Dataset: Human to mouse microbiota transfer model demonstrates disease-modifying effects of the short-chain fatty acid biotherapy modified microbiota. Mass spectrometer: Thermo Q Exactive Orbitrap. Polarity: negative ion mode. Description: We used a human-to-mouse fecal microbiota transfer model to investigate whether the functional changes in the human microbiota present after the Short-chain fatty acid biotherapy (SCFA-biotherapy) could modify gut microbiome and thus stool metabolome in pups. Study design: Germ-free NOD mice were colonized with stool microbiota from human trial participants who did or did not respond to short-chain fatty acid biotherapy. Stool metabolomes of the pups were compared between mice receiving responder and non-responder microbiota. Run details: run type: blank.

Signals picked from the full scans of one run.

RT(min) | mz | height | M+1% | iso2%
13.13 | 931.6885 | 1.1e5 | - | -
13.13 | 663.8046 | 1.1e5 | - | -
13.13 | 705.7936 | 8.9e4 | - | -
13.13 | 648.1156 | 7.3e4 | - | -
13.13 | 142.9630 | 7.2e4 | - | -
13.13 | 738.1100 | 7.0e4 | - | -
13.13 | 772.2429 | 6.1e4 | - | -
13.13 | 139.9755 | 5.8e4 | - | -
13.15 | 833.7371 | 1.3e5 | - | -
13.15 | 122.9581 | 1.1e5 | - | -
13.15 | 515.8508 | 1.1e5 | - | -
13.15 | 792.2419 | 6.5e4 | - | -
13.15 | 808.7463 | 5.9e4 | - | -
13.15 | 156.9363 | 5.9e4 | - | -
13.15 | 126.0560 | 5.4e4 | - | -
13.15 | 96.9598 | 5.0e4 | - | -
13.15 | 279.2171 | 4.9e4 | - | -
13.15 | 333.8855 | 4.7e4 | - | -
13.15 | 160.9417 | 4.5e4 | - | -
13.16 | 122.9767 | 1.2e5 | - | -
13.16 | 873.3755 | 1.1e5 | - | -
13.16 | 765.4069 | 7.9e4 | - | -
13.16 | 373.8824 | 4.6e4 | - | -
13.18 | 548.8187 | 1.1e5 | - | -
13.18 | 747.7890 | 7.1e4 | - | -
13.18 | 878.7022 | 5.7e4 | - | -
13.18 | 951.1864 | 5.5e4 | - | -
13.19 | 420.8765 | 9.8e4 | - | -
13.19 | 184.9957 | 8.5e4 | - | -
13.19 | 686.2752 | 7.4e4 | 92 | -
13.19 | 767.7430 | 5.7e4 | - | -
13.19 | 120.9487 | 5.4e4 | - | -
13.19 | 151.0398 | 3.9e4 | - | -
13.21 | 858.7136 | 5.6e4 | - | -
13.21 | 254.0344 | 5.2e4 | - | -
13.21 | 184.9455 | 5.0e4 | - | -
13.21 | 390.3772 | 3.9e4 | - | -
13.22 | 724.7688 | 9.6e4 | - | -
13.22 | 1003.6663 | 8.1e4 | - | -
13.22 | 247.9306 | 5.0e4 | - | -
13.22 | 661.4505 | 4.8e4 | - | -
13.22 | 819.7400 | 4.7e4 | - | -
13.24 | 115.0038 | 1.6e5 | - | -
13.24 | 739.2580 | 7.3e4 | - | -
13.24 | 143.0349 | 6.8e4 | - | -
13.24 | 919.6915 | 6.5e4 | - | -
13.24 | 154.0508 | 6.3e4 | - | -
13.24 | 906.6906 | 6.1e4 | - | -
13.24 | 297.2436 | 5.7e4 | - | -
13.24 | 91.6380 | 5.6e4 | - | -
13.24 | 825.2251 | 5.3e4 | - | -
13.24 | 633.2941 | 5.2e4 | - | -
13.24 | 154.0874 | 4.7e4 | - | -
13.24 | 199.1337 | 4.3e4 | - | -
13.24 | 187.0972 | 4.3e4 | - | -
13.25 | 184.9851 | 9.0e4 | - | -
13.25 | 841.7139 | 9.0e4 | - | -
13.25 | 144.9588 | 6.1e4 | - | -
13.25 | 147.0296 | 4.9e4 | - | -
13.27 | 980.6597 | 6.3e4 | - | -
13.27 | 628.7686 | 5.9e4 | - | -
13.27 | 160.9355 | 4.8e4 | - | -
13.27 | 135.0452 | 4.7e4 | - | -
13.29 | 1116.6288 | 6.4e4 | - | -
13.29 | 560.3151 | 6.3e4 | - | -
13.29 | 516.3296 | 6.2e4 | - | -
13.29 | 580.8142 | 4.8e4 | - | -
13.30 | 758.7620 | 1.1e5 | - | -
13.30 | 185.1056 | 8.4e4 | - | -
13.30 | 769.7655 | 8.3e4 | - | -
13.30 | 864.7280 | 7.7e4 | - | -
13.30 | 87.0086 | 4.9e4 | - | -
13.30 | 451.8773 | 4.4e4 | - | -
13.30 | 362.8911 | 3.8e4 | - | -
13.32 | 105.9359 | 9.6e4 | - | -
13.32 | 154.9475 | 6.9e4 | - | -
13.32 | 118.9418 | 6.2e4 | - | -
13.32 | 376.8640 | 4.2e4 | - | -
13.32 | 92.0651 | 4.1e4 | - | -
13.33 | 655.2858 | 7.2e4 | - | -
13.33 | 599.8313 | 7.1e4 | - | -
13.33 | 855.7224 | 6.5e4 | - | -
13.33 | 614.8000 | 5.8e4 | - | -
13.33 | 808.0589 | 4.5e4 | - | -
13.33 | 156.0666 | 4.2e4 | - | -
13.35 | 852.7113 | 8.1e4 | - | -
13.35 | 235.1211 | 6.7e4 | - | -
13.35 | 792.2411 | 5.7e4 | - | -
13.35 | 893.3593 | 5.3e4 | - | -
13.35 | 462.8439 | 5.0e4 | - | -
13.35 | 944.0165 | 4.9e4 | - | -
13.35 | 250.1449 | 4.4e4 | - | -
13.35 | 181.9590 | 4.4e4 | - | -
13.35 | 110.0245 | 4.4e4 | - | -
13.36 | 126.9048 | 6.2e4 | - | -
13.36 | 730.7852 | 6.0e4 | - | -
13.36 | 620.7821 | 4.9e4 | - | -
13.36 | 905.6945 | 4.8e4 | - | -
13.36 | 248.9272 | 4.7e4 | - | -
13.36 | 184.9360 | 4.5e4 | - | -
